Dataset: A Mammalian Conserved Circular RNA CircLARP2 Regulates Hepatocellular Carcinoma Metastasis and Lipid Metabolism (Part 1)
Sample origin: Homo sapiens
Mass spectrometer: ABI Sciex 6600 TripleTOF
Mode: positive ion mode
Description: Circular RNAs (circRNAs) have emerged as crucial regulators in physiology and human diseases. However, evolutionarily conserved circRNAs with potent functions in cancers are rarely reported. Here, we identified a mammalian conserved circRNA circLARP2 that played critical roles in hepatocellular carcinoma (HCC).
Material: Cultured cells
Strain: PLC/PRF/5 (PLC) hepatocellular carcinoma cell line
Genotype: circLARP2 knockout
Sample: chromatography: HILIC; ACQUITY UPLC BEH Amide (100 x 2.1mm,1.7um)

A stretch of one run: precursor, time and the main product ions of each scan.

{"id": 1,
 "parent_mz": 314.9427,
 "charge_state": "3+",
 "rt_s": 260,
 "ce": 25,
 "mz": [80.9485, 90.9769, 121.1013, 131.2423, 134.4140, 139.1114, 149.0955, 164.9201, 166.7897, 167.1075, 184.8889, 185.1177, 195.5532, 203.1272, 206.9102, 213.8921, 213.9124, 224.9219, 232.8898, 237.0094, 246.8600, 246.9461, 250.9002, 259.1902, 264.8685, 268.9108, 273.9166, 280.2348, 286.9219, 291.9279, 292.9466, 298.2446, 306.9253, 310.9570, 432.4386],
 "y": [3, 13, 9, 3, 2, 9, 3, 7, 3, 3, 9, 9, 3, 57, 7, 4, 6, 6, 12, 3, 9, 7, 69, 31, 9, 100, 15, 18, 6, 9, 6, 14, 3, 6, 3]}

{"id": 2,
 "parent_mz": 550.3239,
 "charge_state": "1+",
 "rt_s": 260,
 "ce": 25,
 "mz": [83.0857, 90.9768, 137.8602, 184.0707, 211.1352, 220.9332, 227.0632, 227.0888, 255.2164, 256.2630, 269.1100, 278.8941, 288.9220, 324.1777, 344.8960, 422.8032, 485.8126, 508.2756, 509.1124, 550.3236],
 "y": [3, 10, 2, 3, 5, 4, 100, 5, 2, 6, 12, 4, 7, 68, 6, 6, 4, 4, 3, 59]}

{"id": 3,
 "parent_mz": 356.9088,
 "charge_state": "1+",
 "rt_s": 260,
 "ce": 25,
 "mz": [80.9482, 83.0859, 84.8722, 90.9770, 92.0954, 158.9639, 183.7925, 220.9341, 226.9511, 288.9214, 328.8639],
 "y": [2, 1, 1, 63, 1, 3, 1, 100, 2, 42, 2]}

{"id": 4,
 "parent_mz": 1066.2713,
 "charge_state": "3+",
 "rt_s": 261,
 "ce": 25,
 "mz": [86.0967, 120.0808, 159.0906, 213.6621, 301.8088, 331.2563, 358.8085, 586.3064, 587.3073, 642.3789, 699.3892, 770.4277, 871.4766, 899.6915, 956.5561, 958.5057, 998.2041, 999.1994, 1057.5687, 2159.6624, 2805.8347],
 "y": [27, 11, 35, 27, 9, 8, 7, 100, 27, 10, 21, 9, 14, 9, 8, 16, 21, 12, 17, 9, 9]}

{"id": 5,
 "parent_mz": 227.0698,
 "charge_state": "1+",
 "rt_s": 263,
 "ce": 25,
 "mz": [81.0705, 84.9600, 90.9769, 95.0859, 97.1014, 102.9704, 107.0857, 109.1012, 120.9807, 121.1015, 125.0961, 125.9862, 137.1320, 143.9965, 145.0165, 158.9638, 162.0069, 163.0018, 163.0273, 163.1109, 163.9646, 167.0126, 167.0693, 184.0993, 186.0428, 189.1115, 191.1062, 209.1161, 209.1532],
 "y": [1, 25, 100, 1, 1, 5, 2, 1, 1, 1, 3, 11, 1, 20, 2, 16, 2, 1, 6, 1, 1, 4, 1, 3, 3, 2, 2, 1, 2]}

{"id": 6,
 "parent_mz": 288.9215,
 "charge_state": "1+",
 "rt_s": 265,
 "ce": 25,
 "mz": [90.9770, 220.9342, 261.9604, 288.9206],
 "y": [100, 62, 1, 1]}

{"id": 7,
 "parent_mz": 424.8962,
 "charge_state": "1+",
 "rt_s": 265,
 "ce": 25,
 "mz": [80.9482, 81.0698, 82.9452, 85.0652, 85.1020, 89.0600, 90.9770, 95.0861, 96.9224, 113.0599, 133.0858, 152.9796, 158.9640, 220.9342, 226.9524, 240.2632, 288.9214, 356.8467, 370.2728],
 "y": [4, 2, 2, 2, 3, 3, 59, 4, 2, 2, 3, 2, 4, 100, 5, 2, 72, 4, 3]}

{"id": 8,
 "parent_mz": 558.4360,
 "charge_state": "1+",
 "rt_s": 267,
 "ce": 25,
 "mz": [88.0761, 256.2629, 540.4269, 558.4355],
 "y": [1, 37, 1, 100]}

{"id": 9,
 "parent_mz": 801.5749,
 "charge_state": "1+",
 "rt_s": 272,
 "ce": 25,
 "mz": [96.0057, 184.0727, 214.7939, 257.7530, 323.2249, 341.2358, 359.2461, 364.2503, 367.2511, 383.2816, 397.2613, 415.2705, 438.2892, 443.2673, 484.2943, 503.3235, 598.1759, 663.5204, 681.5306, 728.4017, 765.3059],
 "y": [2, 4, 3, 2, 25, 90, 15, 8, 3, 4, 37, 24, 5, 100, 8, 3, 2, 16, 19, 2, 2]}

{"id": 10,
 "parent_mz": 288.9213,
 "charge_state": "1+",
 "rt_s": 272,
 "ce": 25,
 "mz": [90.9769, 220.9340, 261.9612, 288.9218],
 "y": [100, 59, 1, 2]}

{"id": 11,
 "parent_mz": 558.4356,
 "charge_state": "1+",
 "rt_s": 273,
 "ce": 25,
 "mz": [256.2629, 499.3162, 540.4229, 558.4356],
 "y": [38, 1, 1, 100]}

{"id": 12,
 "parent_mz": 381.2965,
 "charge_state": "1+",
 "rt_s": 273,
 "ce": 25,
 "mz": [381.2967],
 "y": [100]}

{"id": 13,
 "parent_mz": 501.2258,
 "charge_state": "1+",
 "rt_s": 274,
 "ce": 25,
 "mz": [90.9768, 97.0260, 134.0465, 137.9012, 184.7971, 188.9596, 197.1706, 213.8132, 213.8354, 220.9338, 244.2269, 245.2297, 277.1636, 283.2621, 284.2659, 323.2261, 341.2358, 359.2437, 374.3878, 381.1840, 381.2969, 391.2126, 397.2615, 399.1941, 439.4331, 455.2205, 460.2582, 465.2500, 496.2448],
 "y": [11, 6, 5, 7, 5, 16, 6, 10, 10, 10, 86, 71, 6, 54, 80, 13, 30, 7, 7, 68, 33, 12, 6, 15, 18, 100, 23, 21, 10]}

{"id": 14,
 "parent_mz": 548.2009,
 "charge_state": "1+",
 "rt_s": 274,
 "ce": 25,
 "mz": [90.9770, 191.9087, 221.9192, 262.9222, 264.2687, 282.9036, 308.2955, 329.2418, 350.8919, 360.1724, 406.1773, 407.1843, 412.8674, 425.1951, 448.2108, 475.1722, 480.2137, 530.5276, 548.1989],
 "y": [92, 2, 17, 2, 5, 2, 1, 22, 2, 2, 2, 10, 1, 1, 2, 100, 5, 1, 13]}

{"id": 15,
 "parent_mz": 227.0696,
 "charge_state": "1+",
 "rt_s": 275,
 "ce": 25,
 "mz": [81.0702, 84.9601, 90.9769, 95.0858, 97.1013, 102.9706, 107.0857, 109.1015, 120.9807, 121.1010, 125.0961, 125.9862, 135.1166, 137.1317, 143.9965, 145.0168, 158.9638, 162.0068, 163.0270, 163.1111, 163.9644, 167.0123, 167.0697, 181.0373, 184.0992, 186.0425, 189.1123, 191.1057, 209.1161, 209.1520, 210.1842, 214.0730],
 "y": [2, 24, 100, 2, 2, 4, 1, 1, 1, 1, 3, 12, 2, 1, 19, 1, 17, 3, 5, 1, 1, 4, 2, 2, 3, 2, 3, 2, 2, 1, 2, 1]}

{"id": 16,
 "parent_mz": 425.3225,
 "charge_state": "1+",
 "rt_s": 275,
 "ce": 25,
 "mz": [90.9770, 220.9340, 288.9212, 425.3223],
 "y": [1, 2, 1, 100]}

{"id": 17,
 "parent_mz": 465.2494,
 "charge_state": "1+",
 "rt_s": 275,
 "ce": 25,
 "mz": [75.1002, 80.9481, 90.9768, 97.0262, 97.1010, 166.9626, 169.0258, 180.9781, 198.9677, 198.9884, 214.0869, 220.9338, 280.1018, 282.9044, 323.2253, 328.8882, 341.2374, 359.2491, 364.2526, 391.2122, 397.1538, 404.4498, 409.2226, 419.2420, 432.2372, 435.2445, 435.3595, 451.2679, 465.2493],
 "y": [16, 6, 12, 21, 3, 11, 9, 9, 5, 94, 8, 5, 3, 5, 7, 4, 15, 4, 3, 82, 3, 3, 21, 21, 15, 3, 8, 6, 100]}

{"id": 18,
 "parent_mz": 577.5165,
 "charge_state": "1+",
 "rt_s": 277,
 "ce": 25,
 "mz": [81.0702, 83.0857, 85.1011, 90.9764, 95.0858, 97.1010, 103.9371, 109.1011, 111.1164, 116.9587, 121.1008, 123.1163, 125.1325, 135.1166, 137.1325, 215.8941, 239.0939, 239.2360, 257.2630, 265.2515, 355.0681, 577.5149],
 "y": [15, 9, 8, 3, 16, 8, 2, 12, 4, 2, 8, 5, 3, 4, 2, 4, 6, 6, 2, 8, 4, 100]}

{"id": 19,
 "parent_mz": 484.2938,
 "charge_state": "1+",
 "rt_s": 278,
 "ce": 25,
 "mz": [90.9767, 96.9492, 189.1127, 216.0091, 244.9241, 278.7461, 323.2253, 341.2356, 359.2457, 364.2531, 382.2666, 383.2828, 397.2610, 415.2731, 438.2870, 443.2672, 443.3354, 484.2919],
 "y": [7, 2, 2, 5, 2, 2, 30, 100, 23, 12, 3, 5, 34, 2, 5, 67, 4, 3]}

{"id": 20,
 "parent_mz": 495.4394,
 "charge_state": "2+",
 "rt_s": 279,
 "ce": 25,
 "mz": [81.0703, 83.0858, 85.1014, 95.0858, 108.4761, 109.1014, 123.1162, 138.5087, 155.1421, 158.4927, 183.1740, 184.0731, 239.2372, 283.4196, 318.7921, 319.7999, 327.0771, 336.8020, 337.8094, 354.8103, 359.8175, 369.8003, 377.8423, 383.1379, 387.8105, 395.8524, 436.8881, 439.2019, 440.2071, 454.9001, 495.4402, 779.2666],
 "y": [8, 7, 5, 15, 3, 11, 4, 3, 4, 4, 12, 5, 6, 3, 37, 11, 5, 57, 5, 5, 9, 7, 7, 18, 5, 14, 25, 44, 4, 5, 100, 4]}

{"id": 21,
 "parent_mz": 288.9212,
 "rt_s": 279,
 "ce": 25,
 "mz": [90.9769, 220.9340, 261.9593, 271.1695, 288.9203],
 "y": [100, 54, 1, 2, 1]}

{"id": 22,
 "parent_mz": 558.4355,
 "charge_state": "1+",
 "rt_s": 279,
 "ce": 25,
 "mz": [256.2629, 499.3147, 540.4270, 558.4359],
 "y": [36, 3, 1, 100]}

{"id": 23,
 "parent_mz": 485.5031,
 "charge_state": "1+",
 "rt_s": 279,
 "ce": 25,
 "mz": [228.2319, 256.2629, 284.2943, 485.5033],
 "y": [5, 100, 5, 28]}

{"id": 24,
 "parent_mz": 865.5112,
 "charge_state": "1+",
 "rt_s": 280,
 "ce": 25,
 "mz": [184.0726, 199.0814, 204.9801, 222.9909, 241.0017, 250.9864, 268.9962, 291.1249, 309.1370, 317.1054, 335.0690, 335.1159, 353.1265, 358.1320, 363.1109, 371.1369, 376.1423, 377.1611, 381.1223, 395.1724, 404.1398, 413.2649, 418.1876, 423.1709, 475.2360, 493.2471, 516.2622, 535.2941, 535.7231],
 "y": [2, 1, 1, 11, 14, 2, 4, 2, 4, 8, 2, 91, 100, 11, 14, 5, 8, 3, 11, 2, 3, 4, 1, 1, 63, 17, 11, 6, 1]}

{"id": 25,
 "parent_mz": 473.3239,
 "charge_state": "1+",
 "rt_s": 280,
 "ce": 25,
 "mz": [80.9479, 82.9454, 90.9771, 116.0530, 137.8443, 172.1152, 205.9859, 206.9102, 282.9048, 288.0347, 301.1408, 355.8733, 361.1914, 413.2657, 417.2569],
 "y": [3, 6, 15, 10, 3, 24, 10, 3, 4, 5, 13, 9, 30, 100, 14]}

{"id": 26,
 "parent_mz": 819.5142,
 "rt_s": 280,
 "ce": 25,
 "mz": [184.0728, 395.4788, 413.2660, 429.2402],
 "y": [42, 15, 51, 100]}

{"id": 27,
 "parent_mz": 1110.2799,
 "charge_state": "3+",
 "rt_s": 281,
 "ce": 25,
 "mz": [86.0967, 120.0809, 159.0913, 175.1189, 214.0154, 242.1490, 301.8113, 357.1912, 413.2672, 541.2416, 555.3206, 586.3084, 587.3117, 615.3405, 615.8358, 671.8779, 672.3879, 699.3939, 700.3936, 707.3979, 770.4260, 771.4210, 780.9424, 837.4760, 865.9795, 866.4942, 871.4670, 912.4962, 923.8073, 958.5074, 959.0271, 959.5068, 1057.5703, 1298.7148, 1299.7174, 2252.8779],
 "y": [13, 11, 21, 5, 10, 6, 8, 5, 8, 4, 5, 100, 26, 9, 5, 9, 7, 32, 9, 10, 18, 6, 5, 5, 7, 7, 15, 8, 5, 17, 5, 14, 16, 8, 5, 5]}

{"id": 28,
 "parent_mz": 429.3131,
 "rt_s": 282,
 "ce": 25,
 "mz": [130.0506, 162.0223, 236.1933, 242.2684, 268.3004, 309.2596, 326.2975, 359.0268, 412.2877, 429.3155],
 "y": [8, 10, 7, 8, 19, 8, 53, 9, 24, 100]}

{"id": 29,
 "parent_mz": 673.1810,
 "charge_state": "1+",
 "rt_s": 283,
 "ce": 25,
 "mz": [90.9770, 171.0049, 189.0163, 262.9243, 282.9043, 300.9154, 301.1408, 301.8080, 413.2653, 454.2920, 605.1868],
 "y": [1, 1, 2, 1, 7, 2, 9, 1, 100, 3, 1]}

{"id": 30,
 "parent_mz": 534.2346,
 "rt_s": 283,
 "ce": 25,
 "mz": [80.9479, 86.0862, 90.9768, 105.0336, 194.9355, 214.0693, 224.9693, 240.9648, 242.9796, 249.0407, 251.0770, 252.9715, 258.9757, 260.9893, 262.9215, 263.0572, 268.9584, 286.9687, 291.0875, 291.9746, 302.1430, 309.9841, 329.0172, 350.8910, 361.1649, 375.1822, 381.0833, 399.0946, 413.2624, 414.2691, 422.1102, 493.2073],
 "y": [6, 3, 11, 20, 4, 3, 10, 4, 24, 12, 5, 4, 4, 6, 14, 13, 100, 77, 4, 6, 5, 18, 7, 4, 4, 8, 23, 13, 9, 80, 8, 11]}

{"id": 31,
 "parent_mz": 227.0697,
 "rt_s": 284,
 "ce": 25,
 "mz": [81.0704, 84.9601, 90.9769, 95.0860, 97.1014, 99.0805, 102.9706, 107.0857, 109.1012, 120.9809, 121.1013, 125.0961, 125.9861, 135.1168, 137.1324, 143.9966, 145.0171, 149.0235, 158.9638, 162.0071, 163.0273, 163.1114, 163.9647, 167.0123, 167.0700, 181.0382, 184.0989, 186.0433, 189.1119, 191.1060, 191.1431, 204.0530, 209.1169, 209.1540],
 "y": [1, 29, 100, 2, 2, 1, 4, 1, 2, 1, 2, 3, 13, 2, 2, 23, 2, 2, 17, 4, 8, 1, 1, 5, 2, 2, 4, 3, 3, 3, 1, 1, 1, 2]}

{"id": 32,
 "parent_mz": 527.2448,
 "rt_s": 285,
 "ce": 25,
 "mz": [89.0597, 90.9768, 133.0860, 266.1668, 301.1395, 308.9140, 413.2656, 422.8009, 472.0951, 481.8188, 485.8101],
 "y": [2, 8, 4, 2, 9, 2, 100, 4, 2, 3, 4]}

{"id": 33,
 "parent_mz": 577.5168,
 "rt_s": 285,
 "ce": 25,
 "mz": [81.0704, 83.0859, 85.1012, 89.0602, 90.9767, 95.0858, 97.1013, 107.0857, 109.1012, 111.1166, 121.1006, 123.1164, 135.1159, 149.1319, 239.0934, 239.2360, 247.2407, 265.2520, 288.9189, 330.8441, 355.0669, 424.8375, 452.0505, 577.5146],
 "y": [15, 16, 10, 2, 5, 22, 10, 3, 12, 6, 7, 7, 10, 3, 4, 7, 3, 7, 3, 3, 3, 3, 3, 100]}

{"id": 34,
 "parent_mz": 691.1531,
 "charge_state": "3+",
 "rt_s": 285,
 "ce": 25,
 "mz": [77.4009, 98.3685, 127.7245, 144.1184, 145.1413, 184.0742, 185.4793, 207.4820, 288.9220, 301.1405, 350.8947, 413.2651, 414.2704, 418.8806, 446.5004, 486.8661, 543.2235, 873.0627, 1264.0376, 1852.4886],
 "y": [2, 2, 2, 2, 2, 2, 2, 2, 6, 3, 4, 100, 3, 3, 2, 4, 2, 2, 2, 2]}

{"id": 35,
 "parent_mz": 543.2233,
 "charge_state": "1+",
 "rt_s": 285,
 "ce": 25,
 "mz": [171.0052, 189.0159, 301.1407, 413.2652, 454.2914],
 "y": [1, 1, 9, 100, 2]}

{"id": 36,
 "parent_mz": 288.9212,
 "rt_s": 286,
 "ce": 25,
 "mz": [90.9769, 220.9341, 288.9204],
 "y": [100, 59, 2]}

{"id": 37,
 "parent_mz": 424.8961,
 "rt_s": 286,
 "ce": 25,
 "mz": [80.9479, 89.0598, 90.9770, 95.0860, 97.1018, 158.9642, 216.2008, 220.9340, 226.9515, 288.9209, 339.0380, 350.7271, 356.8451, 367.2834],
 "y": [4, 3, 56, 5, 3, 3, 5, 100, 4, 76, 3, 3, 4, 3]}

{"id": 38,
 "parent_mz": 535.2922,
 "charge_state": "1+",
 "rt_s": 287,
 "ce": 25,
 "mz": [80.9481, 90.9769, 213.7646, 222.9909, 241.0011, 262.9218, 268.9581, 269.9606, 286.9674, 287.9727, 299.0610, 301.1408, 301.8145, 317.1053, 330.8427, 330.9117, 335.1154, 353.1265, 358.1317, 363.1079, 371.1358, 376.1400, 381.1208, 395.1755, 398.8353, 399.8339, 404.1414, 413.2655, 414.2658, 415.0362, 415.2714, 446.1256, 475.2355, 493.2437, 503.1146, 516.2601],
 "y": [5, 18, 9, 13, 15, 20, 8, 6, 6, 3, 22, 7, 5, 7, 11, 4, 80, 100, 11, 7, 5, 10, 6, 4, 4, 3, 4, 48, 4, 6, 6, 3, 28, 8, 4, 6]}

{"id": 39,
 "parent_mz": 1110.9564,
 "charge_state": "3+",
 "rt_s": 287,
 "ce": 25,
 "mz": [86.0967, 120.0810, 144.4459, 159.0916, 160.0959, 173.8633, 361.1993, 372.7838, 413.2656, 558.2651, 586.3084, 587.3098, 588.3096, 615.3452, 699.3941, 700.3956, 707.8974, 708.4020, 770.4299, 782.4021, 866.4874, 866.9869, 871.4744, 872.4761, 895.4737, 918.8409, 958.5191, 959.5084, 960.5101, 1057.5676, 1058.5746, 1059.5740, 1299.7173, 1307.2106, 2648.4285, 2970.8074],
 "y": [17, 14, 5, 28, 5, 6, 6, 6, 7, 6, 100, 57, 7, 6, 21, 17, 9, 8, 10, 8, 6, 8, 8, 8, 7, 7, 11, 17, 8, 10, 16, 7, 6, 7, 8, 6]}

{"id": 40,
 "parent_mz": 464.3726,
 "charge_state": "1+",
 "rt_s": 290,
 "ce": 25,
 "mz": [90.9769, 171.1375, 184.0725, 220.9337, 258.8080, 301.7998, 363.7887, 381.7988, 422.8024],
 "y": [100, 31, 28, 26, 20, 26, 47, 86, 32]}
